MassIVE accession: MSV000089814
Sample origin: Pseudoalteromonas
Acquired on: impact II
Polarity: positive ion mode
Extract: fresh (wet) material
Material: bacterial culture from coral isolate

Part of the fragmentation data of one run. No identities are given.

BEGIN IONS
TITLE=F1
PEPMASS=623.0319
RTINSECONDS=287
623.033 100
540.007 80
477.989 46
393.971 41
475.993 32
455.988 30
558.016 29
413.977 28
331.954 23
415.973 21
351.960 20
289.943 16
290.926 13
269.938 13
353.957 11
125.992 10
287.946 9
333.949 9
373.962 9
329.959 9
541.010 9
457.983 9
352.942 8
274.932 7
291.938 7
349.965 7
395.969 7
292.924 7
411.980 7
311.947 7
245.936 6
309.952 6
267.941 6
186.964 6
391.975 6
416.961 6
END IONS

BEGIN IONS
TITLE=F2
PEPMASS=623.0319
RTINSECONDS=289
623.031 100
540.006 80
477.989 44
393.972 38
475.994 31
558.017 29
331.953 28
413.978 24
455.988 24
415.973 20
289.943 19
351.960 16
291.939 10
373.964 10
269.939 10
290.927 9
125.991 9
333.950 9
541.009 9
457.984 9
287.948 9
329.958 8
267.942 8
186.963 8
311.949 7
309.953 7
353.954 7
349.964 6
274.933 6
395.967 6
248.981 6
352.945 5
292.923 5
354.938 4
288.933 4
371.967 4
END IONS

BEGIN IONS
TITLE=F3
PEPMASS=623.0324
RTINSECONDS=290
623.030 100
540.006 81
477.988 44
393.970 43
413.977 29
475.993 29
558.015 28
455.989 26
331.954 24
415.973 20
351.960 16
289.942 14
269.937 13
290.928 11
125.991 10
541.009 10
353.956 10
457.985 10
291.939 8
373.965 8
309.952 8
333.951 7
329.956 7
395.969 7
287.948 7
391.976 6
349.966 6
311.947 6
248.980 5
411.981 5
371.969 5
352.943 5
274.931 5
292.924 5
186.963 5
229.923 4
END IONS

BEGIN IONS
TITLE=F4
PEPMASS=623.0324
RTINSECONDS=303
623.033 100
540.007 79
477.991 46
393.971 40
475.995 32
558.017 30
331.954 26
455.989 26
415.974 20
413.978 20
351.960 15
289.944 15
269.937 12
290.928 12
291.938 10
541.009 10
125.992 9
457.983 9
373.968 8
353.957 8
186.963 8
395.966 8
333.952 8
267.941 7
311.949 7
309.952 7
391.975 7
329.959 6
287.948 6
349.964 6
292.924 6
352.946 6
411.982 5
414.962 5
274.931 5
371.970 5
END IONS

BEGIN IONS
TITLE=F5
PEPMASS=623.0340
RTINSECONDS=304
623.033 100
540.006 77
393.971 42
477.990 42
558.016 33
475.994 30
455.989 28
331.954 25
413.976 24
415.972 20
351.961 18
289.943 15
269.938 13
541.011 11
125.992 11
333.948 10
329.957 10
457.985 10
290.928 10
287.950 9
291.939 9
311.947 9
274.933 8
373.965 8
292.924 8
395.966 8
353.955 7
245.938 7
349.964 6
267.943 6
248.982 6
309.952 6
186.963 6
247.932 5
371.967 5
352.943 5
END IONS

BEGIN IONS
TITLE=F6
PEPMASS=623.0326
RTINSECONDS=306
623.032 100
540.007 74
477.990 46
393.971 40
475.993 34
455.988 29
331.954 29
558.017 27
413.977 26
415.974 23
351.960 17
289.943 16
269.937 13
125.991 11
290.927 11
373.965 11
353.957 9
541.011 9
291.940 9
311.950 9
267.942 9
457.983 9
395.966 8
329.959 8
274.934 8
333.951 7
287.948 6
352.944 6
309.951 6
290.007 6
371.969 6
186.963 6
349.965 6
414.965 5
292.923 5
168.002 5
END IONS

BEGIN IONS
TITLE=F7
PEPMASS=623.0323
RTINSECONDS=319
623.031 100
540.006 81
477.989 45
393.971 41
475.993 33
558.016 30
455.987 27
331.954 27
413.977 25
415.973 23
351.960 16
289.944 16
125.991 13
269.937 12
290.929 12
329.958 10
291.938 10
353.957 10
333.949 10
541.007 9
287.947 9
373.964 8
478.982 8
457.983 8
311.947 8
274.932 8
267.942 7
309.951 7
352.943 7
391.974 6
395.964 6
371.971 6
411.982 5
292.923 5
168.003 5
186.964 5
END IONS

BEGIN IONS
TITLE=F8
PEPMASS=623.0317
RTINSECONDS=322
623.031 100
540.006 85
477.988 50
393.970 47
475.993 38
455.987 31
331.954 29
558.018 29
413.977 29
351.959 26
415.973 22
289.943 18
269.938 14
287.947 12
291.939 11
373.965 11
353.956 10
290.926 10
541.009 10
125.991 9
333.949 9
309.952 9
457.982 9
247.932 8
311.948 8
329.958 8
245.938 8
274.934 7
371.966 7
267.942 7
395.968 7
349.964 7
248.982 7
391.973 6
332.938 6
352.945 6
END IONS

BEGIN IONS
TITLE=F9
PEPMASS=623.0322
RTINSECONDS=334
623.032 100
540.007 77
393.971 44
477.990 44
331.955 27
475.993 26
558.017 26
455.988 24
413.978 24
415.971 21
351.960 20
289.944 16
269.937 12
290.928 11
541.011 10
125.992 10
291.938 10
373.964 10
457.983 10
353.956 9
287.948 8
311.947 8
274.932 8
333.948 7
395.967 7
267.942 7
248.980 7
329.958 7
371.968 6
352.944 6
309.953 6
186.965 5
391.972 5
349.963 5
292.923 5
204.974 5
END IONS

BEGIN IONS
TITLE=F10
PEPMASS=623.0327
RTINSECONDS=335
623.031 100
540.006 81
393.971 49
477.991 47
475.996 37
558.018 30
455.988 29
331.954 29
413.978 26
415.975 21
351.961 18
289.943 17
290.927 12
269.937 12
333.949 11
125.993 11
329.959 10
541.011 10
353.956 10
291.939 10
287.949 9
457.987 9
274.931 8
373.966 8
311.948 8
247.933 7
349.963 7
245.938 7
309.952 7
478.986 7
395.968 7
186.964 7
267.943 6
352.947 6
371.967 6
391.976 6
END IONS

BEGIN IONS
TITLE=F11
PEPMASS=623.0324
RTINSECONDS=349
623.032 100
540.007 91
477.990 51
393.971 48
455.987 35
558.018 34
475.994 34
413.976 31
331.954 28
351.959 25
415.973 21
289.943 20
269.937 15
291.940 12
290.927 11
125.992 10
353.956 10
373.965 10
541.011 10
287.947 10
333.950 9
395.964 9
274.932 9
457.983 9
311.948 8
329.959 8
352.947 8
349.965 7
391.978 7
411.982 7
248.979 7
86.097 7
168.003 6
247.933 6
309.951 6
186.963 6
END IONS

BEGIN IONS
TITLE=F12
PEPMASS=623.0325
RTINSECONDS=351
623.031 100
540.006 72
477.990 44
393.971 43
475.993 36
558.018 31
413.978 29
455.989 29
331.954 25
415.972 20
351.961 18
289.944 15
269.937 14
125.991 11
291.939 10
541.011 10
457.980 10
333.951 9
353.956 9
290.929 9
311.948 9
329.958 9
373.964 9
287.948 7
391.975 7
86.096 7
395.965 7
245.938 6
352.945 6
309.952 6
292.924 6
267.943 6
274.932 6
186.963 6
247.933 5
349.964 5
END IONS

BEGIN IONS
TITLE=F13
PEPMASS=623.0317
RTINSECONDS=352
623.031 100
540.007 82
477.989 46
393.970 43
475.995 35
455.987 32
331.954 29
558.019 27
413.976 26
351.960 20
415.972 20
289.943 19
269.937 14
125.992 12
291.939 12
290.928 12
329.958 10
391.976 9
541.008 9
353.956 9
333.949 9
311.947 9
373.963 8
352.946 8
287.946 8
395.966 7
457.985 7
267.940 7
349.964 7
309.951 7
274.933 7
86.096 6
411.982 6
354.940 6
245.937 6
186.963 6
END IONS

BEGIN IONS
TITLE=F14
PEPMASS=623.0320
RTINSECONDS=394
623.032 100
540.006 80
477.990 47
393.971 39
475.994 31
558.018 30
331.953 27
413.977 27
455.988 26
415.972 20
351.960 18
289.943 17
269.937 14
290.928 12
291.937 11
353.957 10
287.949 10
329.958 10
311.947 9
457.984 9
309.950 9
125.991 9
541.009 9
274.932 8
373.966 8
352.944 7
86.097 7
248.980 7
333.950 7
349.965 6
395.964 6
267.944 6
288.932 6
354.941 6
245.936 6
411.982 5
END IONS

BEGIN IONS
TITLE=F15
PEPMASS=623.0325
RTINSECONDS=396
623.033 100
540.007 85
477.989 46
393.971 43
558.017 32
475.995 30
455.988 30
331.955 27
415.972 23
413.976 22
289.943 19
351.961 15
269.937 12
541.009 12
290.927 11
457.983 11
125.992 11
291.939 10
329.961 10
353.956 10
287.948 10
373.963 9
86.096 9
333.949 8
245.938 8
349.965 7
391.975 7
274.932 7
267.942 7
311.948 7
309.952 7
186.963 6
292.922 6
352.944 6
248.983 6
168.002 6
END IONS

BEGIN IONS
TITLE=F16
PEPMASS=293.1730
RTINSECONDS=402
293.172 100
86.097 12
120.082 10
110.072 5
84.081 4
END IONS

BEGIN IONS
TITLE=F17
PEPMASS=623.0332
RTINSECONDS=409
623.032 100
540.006 76
477.990 44
393.971 39
475.994 35
455.988 30
331.954 30
558.016 28
413.977 22
351.960 21
415.971 17
289.944 17
269.936 14
291.938 12
290.929 12
541.009 11
311.947 11
353.956 10
125.992 10
329.959 9
457.982 9
287.948 9
333.951 8
395.969 7
373.964 7
309.953 7
86.096 7
274.932 7
352.948 7
245.937 7
349.964 6
391.976 6
186.962 6
416.958 6
267.939 5
247.933 5
END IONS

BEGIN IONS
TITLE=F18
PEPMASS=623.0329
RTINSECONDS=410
623.032 100
540.006 94
393.971 55
477.990 51
475.993 38
331.954 37
455.988 35
413.977 34
558.017 33
351.960 29
415.972 26
289.942 20
269.937 20
125.992 17
329.957 14
353.954 14
541.011 13
291.939 13
290.926 12
333.949 12
352.947 12
287.948 11
395.966 11
457.983 11
311.947 10
274.933 10
309.951 10
86.097 10
373.963 9
186.964 9
349.963 9
391.975 8
247.932 8
416.961 8
332.943 8
267.940 7
END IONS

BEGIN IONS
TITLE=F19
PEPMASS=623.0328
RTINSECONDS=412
623.032 100
540.006 75
393.970 45
477.991 39
455.987 33
331.954 28
558.017 28
413.977 28
475.994 25
415.974 21
351.961 21
289.945 17
125.991 16
269.936 12
291.940 11
541.010 10
457.984 10
353.954 9
287.949 9
311.947 9
290.928 9
335.195 9
373.964 9
309.951 8
333.949 8
267.941 8
86.096 7
349.964 7
274.935 6
329.957 6
247.933 6
478.994 6
248.981 6
245.935 6
186.964 5
371.970 5
END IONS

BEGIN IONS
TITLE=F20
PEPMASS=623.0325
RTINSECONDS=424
623.032 100
540.006 74
477.990 38
393.971 36
455.987 27
475.992 26
558.017 24
331.953 24
413.976 23
415.973 20
351.960 17
289.943 16
291.938 13
269.937 12
290.927 11
457.984 10
541.010 10
329.957 9
125.992 9
287.949 9
309.952 9
353.956 9
352.944 8
373.963 7
311.948 7
333.950 7
86.097 7
349.963 6
311.081 6
186.963 6
391.973 6
274.932 6
267.943 5
335.193 5
354.939 5
206.969 4
END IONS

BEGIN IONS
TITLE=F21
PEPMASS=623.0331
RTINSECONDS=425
623.031 100
540.007 72
393.971 47
477.990 36
455.987 30
475.994 30
558.019 28
331.954 25
413.976 22
415.974 20
351.958 16
289.942 16
269.936 12
125.991 11
290.928 10
329.958 10
541.008 9
333.950 9
353.956 8
274.932 8
373.964 8
267.942 8
287.947 8
395.968 7
311.948 7
457.985 7
311.080 7
291.936 6
186.964 6
309.951 5
86.096 5
292.923 5
349.962 5
411.982 5
288.930 5
248.983 5
END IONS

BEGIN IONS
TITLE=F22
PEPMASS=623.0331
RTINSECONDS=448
623.031 100
540.005 82
477.990 48
393.970 39
475.994 30
558.019 29
413.976 28
331.954 27
455.988 26
415.973 21
289.944 19
351.959 16
125.991 13
541.010 13
353.956 12
287.946 12
290.928 12
269.937 11
329.959 9
291.940 9
373.964 9
309.951 8
311.947 8
457.983 8
395.967 8
352.944 8
274.933 7
333.950 7
391.976 7
245.936 6
349.963 6
86.096 6
292.923 6
267.944 6
206.970 5
247.932 5
END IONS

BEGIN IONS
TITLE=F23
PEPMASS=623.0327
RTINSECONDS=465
623.031 100
540.006 73
477.989 43
393.970 42
475.994 31
558.018 29
455.987 29
331.954 26
413.978 22
415.973 20
351.960 18
289.944 17
269.937 15
287.947 13
291.938 12
290.927 11
329.958 11
125.991 10
333.949 10
541.008 10
353.956 9
311.947 9
352.947 8
274.932 7
186.963 7
349.967 7
86.097 7
395.967 7
457.983 7
229.923 7
292.925 6
267.942 6
373.965 6
247.935 6
391.977 6
411.983 6
END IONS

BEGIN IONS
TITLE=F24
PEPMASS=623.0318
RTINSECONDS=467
623.032 100
540.006 70
477.990 40
393.971 40
475.995 28
558.016 28
413.978 27
455.988 24
331.954 21
415.972 15
351.961 14
269.937 13
289.944 12
290.927 10
353.955 10
541.012 9
125.992 9
291.939 9
395.966 8
311.947 8
349.964 8
373.963 7
287.947 7
457.982 7
329.957 7
309.950 7
274.930 7
333.949 6
371.969 6
478.983 6
186.963 6
86.097 6
267.941 5
292.922 5
352.945 5
168.003 5
END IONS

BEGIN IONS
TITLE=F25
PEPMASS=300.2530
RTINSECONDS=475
114.127 100
300.252 15
86.097 13
115.131 6
107.050 5
END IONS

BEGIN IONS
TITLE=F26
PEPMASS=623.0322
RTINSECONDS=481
623.031 100
540.006 77
477.990 47
393.970 44
475.995 32
455.987 30
558.017 28
413.978 26
331.954 22
351.961 20
415.973 19
289.944 18
125.992 12
291.939 12
269.938 11
541.009 11
457.984 11
353.956 10
290.927 10
333.951 10
373.963 10
395.967 10
287.948 9
329.959 8
186.963 8
311.950 7
352.945 7
274.935 7
309.954 6
411.983 6
394.970 6
267.941 6
349.965 6
391.974 6
248.917 6
245.937 5
END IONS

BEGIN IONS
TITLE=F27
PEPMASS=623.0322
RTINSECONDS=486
623.032 100
540.006 85
393.972 51
477.990 46
475.996 36
558.017 35
331.954 33
455.987 29
289.943 24
413.977 23
351.961 21
415.973 20
269.936 16
125.991 14
329.958 13
373.963 13
290.927 12
287.949 12
457.986 12
541.007 11
291.939 11
274.931 10
391.975 10
311.948 10
353.958 9
395.967 9
333.953 9
352.943 8
267.941 8
309.951 8
411.982 7
86.096 7
247.933 7
186.964 7
204.974 7
292.923 6
END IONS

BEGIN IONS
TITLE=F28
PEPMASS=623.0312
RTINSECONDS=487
623.031 100
540.007 81
393.971 40
477.989 36
558.018 31
455.986 30
475.993 29
413.977 24
331.953 23
351.960 19
415.974 19
289.942 16
269.937 15
290.927 12
291.939 11
125.992 11
457.983 11
353.956 10
329.959 9
541.011 9
373.965 9
274.934 8
395.969 8
352.947 7
267.941 7
311.949 7
333.950 7
309.950 7
212.915 6
349.964 6
247.932 6
86.096 6
287.947 6
245.939 5
248.980 5
292.921 5
END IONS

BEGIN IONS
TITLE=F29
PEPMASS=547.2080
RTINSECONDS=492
274.107 100
228.102 90
275.111 14
273.217 11
156.175 10
229.106 9
86.096 3
120.081 2
END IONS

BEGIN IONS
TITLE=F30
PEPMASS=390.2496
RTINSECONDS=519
136.061 100
390.251 44
137.046 31
110.071 4
86.097 3
END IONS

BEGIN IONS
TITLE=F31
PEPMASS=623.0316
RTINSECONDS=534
623.033 100
540.006 81
477.990 45
393.969 40
475.993 37
331.953 33
413.977 27
455.988 27
351.959 25
558.015 24
415.974 22
289.943 19
269.936 17
287.948 14
541.009 14
291.939 12
329.958 12
125.991 11
353.957 10
290.928 10
311.949 9
457.981 9
333.949 8
373.965 8
248.981 8
478.991 8
274.932 7
309.951 7
267.942 7
186.963 6
349.963 6
247.932 6
168.002 6
86.097 5
292.921 5
END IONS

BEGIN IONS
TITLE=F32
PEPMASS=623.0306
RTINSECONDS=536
623.031 100
540.007 86
477.990 47
393.970 38
475.994 37
558.017 34
331.953 31
413.976 27
455.988 27
415.972 26
351.960 19
289.942 18
290.926 13
125.991 13
269.937 12
541.011 12
333.949 11
291.940 11
373.965 9
457.986 9
353.956 9
329.957 8
311.947 8
274.931 8
352.946 7
395.965 7
287.946 7
391.973 7
267.940 6
245.935 6
309.950 6
247.932 5
371.968 5
349.963 5
END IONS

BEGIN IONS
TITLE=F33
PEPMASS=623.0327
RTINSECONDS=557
623.030 100
540.005 76
393.970 43
477.989 40
475.993 33
558.016 31
331.953 29
455.989 28
413.976 27
351.962 20
415.971 19
289.943 17
269.938 15
290.927 12
291.939 11
353.955 10
541.008 10
125.991 9
395.965 8
333.949 8
287.947 8
274.933 8
457.987 7
373.964 7
329.958 7
352.943 6
311.950 6
309.952 6
86.096 5
END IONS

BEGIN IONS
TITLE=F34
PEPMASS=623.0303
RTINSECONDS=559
623.031 100
540.006 70
477.988 41
393.972 38
475.995 30
455.988 29
558.016 27
413.977 26
331.954 24
415.973 21
289.944 17
351.960 17
290.927 13
269.936 11
291.938 11
287.946 10
333.949 10
353.955 10
125.991 9
329.958 8
541.012 8
311.948 8
457.986 8
395.965 7
267.941 7
309.953 6
274.931 6
411.979 5
247.932 5
END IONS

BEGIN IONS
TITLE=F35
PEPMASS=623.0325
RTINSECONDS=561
623.031 100
540.007 89
477.989 49
393.969 43
455.987 37
558.017 33
475.995 31
331.954 30
413.976 26
351.960 23
415.971 21
289.943 20
269.937 14
125.991 13
353.955 12
290.926 12
329.960 11
333.948 11
267.942 10
373.964 10
291.937 10
541.010 10
287.946 10
457.982 9
352.943 9
395.967 8
391.972 7
349.965 7
311.947 7
309.952 6
168.001 6
END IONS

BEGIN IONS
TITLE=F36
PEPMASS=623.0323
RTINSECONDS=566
623.032 100
540.007 60
393.970 34
477.991 33
331.953 27
558.018 25
475.993 25
455.988 21
413.976 19
415.975 17
289.943 15
351.961 14
541.011 10
125.991 9
269.937 9
290.926 9
291.939 9
457.983 8
287.949 8
353.956 7
329.959 7
352.947 7
373.965 7
274.933 7
311.946 6
333.948 6
371.967 6
309.951 6
267.941 6
292.924 5
229.923 5
248.978 5
186.962 5
288.933 5
336.944 5
416.959 4
END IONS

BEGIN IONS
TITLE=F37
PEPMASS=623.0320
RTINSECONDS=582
623.032 100
540.007 76
477.991 40
393.972 38
475.994 30
455.990 29
558.017 29
413.978 25
289.944 21
415.973 21
331.954 19
351.960 17
269.936 12
125.991 12
457.985 11
353.958 9
329.960 9
541.010 9
287.946 9
395.966 9
291.939 9
290.928 9
373.965 9
333.949 7
311.946 7
186.962 7
349.964 6
371.968 6
274.931 6
267.943 6
END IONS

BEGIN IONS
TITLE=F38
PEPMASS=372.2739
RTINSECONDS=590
172.133 100
126.128 23
173.135 11
372.273 6
144.103 4
END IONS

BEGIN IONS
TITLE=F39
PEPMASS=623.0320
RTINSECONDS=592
623.031 100
540.005 79
477.988 39
393.970 36
475.993 33
413.976 27
331.953 26
558.015 25
455.989 23
415.973 18
351.960 17
289.942 17
125.991 13
269.935 11
353.956 11
290.926 11
291.937 10
373.964 9
329.956 9
457.985 8
333.949 8
541.009 7
391.975 7
287.947 6
349.964 6
371.970 6
309.952 6
352.945 6
395.967 5
267.941 5
274.932 5
245.937 5
229.922 5
186.964 5
311.948 5
204.975 5
END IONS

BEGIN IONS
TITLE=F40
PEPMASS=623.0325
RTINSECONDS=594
623.032 100
540.006 75
393.971 43
477.990 43
455.986 33
475.993 33
558.017 29
413.976 25
415.972 23
331.954 22
351.963 20
289.943 18
269.936 16
125.992 11
353.957 11
333.949 10
287.948 9
541.010 9
291.940 9
395.966 9
290.926 9
274.932 8
329.958 8
267.940 8
373.963 8
186.963 7
311.947 7
457.983 7
352.942 7
247.932 7
309.954 7
168.001 5
END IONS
